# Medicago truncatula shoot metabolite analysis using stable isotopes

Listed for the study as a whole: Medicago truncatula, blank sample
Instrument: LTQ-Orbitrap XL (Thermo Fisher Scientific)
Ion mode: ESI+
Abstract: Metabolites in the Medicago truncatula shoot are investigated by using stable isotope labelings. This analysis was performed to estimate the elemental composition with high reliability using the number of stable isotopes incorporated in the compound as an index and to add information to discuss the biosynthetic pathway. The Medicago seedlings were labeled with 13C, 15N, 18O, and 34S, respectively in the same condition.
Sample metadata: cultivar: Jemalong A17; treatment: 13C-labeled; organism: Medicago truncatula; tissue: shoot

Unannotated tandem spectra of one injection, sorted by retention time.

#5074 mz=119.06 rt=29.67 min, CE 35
large (>20%)	101.97, 90.07, 75.01
small (<20%)	101.02, 98.30, 72.03, 110.02, 118.89

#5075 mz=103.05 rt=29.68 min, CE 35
large (>20%)	59.94, 81.83, 90.78
small (<20%)	85.97, 99.45

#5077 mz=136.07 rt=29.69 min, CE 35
large (>20%)	88.97, 90.02, 118.97
small (<20%)	117.90, 127.09

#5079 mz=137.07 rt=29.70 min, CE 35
large (>20%)	90.01, 89.01
small (<20%)	119.01, 119.97, 91.06, 95.04, 81.04, 109.00

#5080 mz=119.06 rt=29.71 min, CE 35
large (>20%)	101.96, 75.00
small (<20%)	89.95, 100.99, 72.06, 107.28, 109.93, 98.56, 73.00

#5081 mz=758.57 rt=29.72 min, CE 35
large (>20%)	713.27, 740.46, 670.43, 546.78, 547.43, 592.03, 593.47, 737.30, 722.45, 739.69, 565.02, 714.40, 574.73
small (<20%)	396.31

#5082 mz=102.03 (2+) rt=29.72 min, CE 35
large (>20%)	59.99, 81.81, 90.67
small (<20%)	86.04

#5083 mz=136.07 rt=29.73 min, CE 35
large (>20%)	88.97, 90.05, 119.07
small (<20%)	118.00, 127.14

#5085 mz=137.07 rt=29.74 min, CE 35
large (>20%)	89.99, 88.99
small (<20%)	119.03, 120.01, 91.04, 95.05, 81.12, 117.94

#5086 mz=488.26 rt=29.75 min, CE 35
large (>20%)	472.04, 343.94, 473.04, 445.37, 382.18, 433.91, 325.97, 427.08, 237.26, 415.66, 480.90, 446.34, 437.19, 464.61

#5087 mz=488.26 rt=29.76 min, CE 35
large (>20%)	471.13, 343.01, 443.32, 472.17
small (<20%)	237.25, 444.39, 342.21, 414.69, 363.19, 380.58, 432.83, 453.29, 364.44, 235.19

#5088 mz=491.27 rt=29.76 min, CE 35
large (>20%)	473.30, 446.28, 344.74, 417.08, 447.38, 237.18, 326.82, 455.30, 239.26, 435.00, 472.42, 235.13, 445.17, 416.28

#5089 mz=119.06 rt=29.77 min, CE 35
large (>20%)	101.98
small (<20%)	90.00, 75.02, 101.08, 98.37, 71.96, 110.02, 107.24

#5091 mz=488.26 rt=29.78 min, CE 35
large (>20%)	342.98, 344.00, 470.82, 471.67, 432.88, 472.37, 235.09, 415.05, 342.15, 381.10, 415.99, 396.87, 325.34, 433.96

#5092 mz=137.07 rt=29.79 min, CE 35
large (>20%)	90.03
small (<20%)	119.99, 94.96, 118.92, 109.11, 80.99, 90.97

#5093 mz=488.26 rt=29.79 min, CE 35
large (>20%)	471.50, 470.70, 414.81, 237.19, 343.00, 444.36, 453.33, 381.03, 454.25, 342.35, 418.18, 397.35, 399.17, 267.15

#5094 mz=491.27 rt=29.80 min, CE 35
large (>20%)	473.24, 237.22, 446.35, 472.38, 345.11, 482.46, 416.84, 447.35, 384.15, 426.92, 235.03, 445.59, 217.16, 434.99

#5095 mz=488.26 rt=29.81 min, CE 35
large (>20%)	470.38, 469.42, 431.86, 443.23, 341.88, 396.13, 442.31, 235.26, 425.08, 478.81
small (<20%)	237.24, 413.90, 407.05, 399.37

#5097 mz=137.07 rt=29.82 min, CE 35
large (>20%)	89.99, 88.98
small (<20%)	119.97, 118.98, 91.11, 94.99, 81.06

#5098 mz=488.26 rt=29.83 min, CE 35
large (>20%)	472.48, 471.72, 237.28, 343.95, 445.15, 415.97, 235.22, 255.62, 445.98, 383.11, 380.97, 409.18, 426.61, 398.91

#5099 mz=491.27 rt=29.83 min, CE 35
large (>20%)	237.26, 446.36, 473.22, 399.48, 384.13, 344.78, 381.97, 398.32, 434.92, 481.94
small (<20%)	257.07, 403.10, 417.25, 235.30

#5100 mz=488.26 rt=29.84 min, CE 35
large (>20%)	471.24, 237.20, 343.08, 471.98, 235.22, 470.29, 415.01, 453.23, 426.05, 436.14
small (<20%)	382.05, 217.27, 480.57, 381.00

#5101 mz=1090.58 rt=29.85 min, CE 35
large (>20%)	1058.52, 1044.05, 905.51, 1072.46, 1027.49, 711.37, 1073.56, 710.22, 991.38, 888.78, 677.78, 1057.56, 411.26, 614.01

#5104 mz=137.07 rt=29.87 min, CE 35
large (>20%)	90.00
small (<20%)	120.06, 95.08, 118.95, 81.02

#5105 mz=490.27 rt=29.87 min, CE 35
large (>20%)	237.27, 472.11, 381.08, 445.22, 235.14, 383.21, 238.34, 399.05, 433.87, 444.43
small (<20%)	426.41, 145.10, 217.21, 308.09

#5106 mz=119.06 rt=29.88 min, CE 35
large (>20%)	101.95
small (<20%)	90.05, 74.96, 100.98, 72.00, 109.97, 98.33

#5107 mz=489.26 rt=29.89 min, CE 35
large (>20%)	471.24, 237.24, 472.90, 342.87, 397.93, 382.17, 235.12, 380.19, 480.53, 414.97, 217.11
small (<20%)	236.25, 424.36, 443.16

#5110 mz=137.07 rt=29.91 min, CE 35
large (>20%)	90.08
small (<20%)	120.06, 95.02, 118.94, 81.06

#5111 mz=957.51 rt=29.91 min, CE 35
large (>20%)	940.15, 614.46, 941.23, 895.65, 884.37, 812.09, 438.41, 711.29, 913.68, 702.27, 298.12, 926.39, 533.17, 539.14

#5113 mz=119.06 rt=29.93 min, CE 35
large (>20%)	102.03
small (<20%)	75.07, 89.94, 100.98, 72.05, 98.41, 109.95
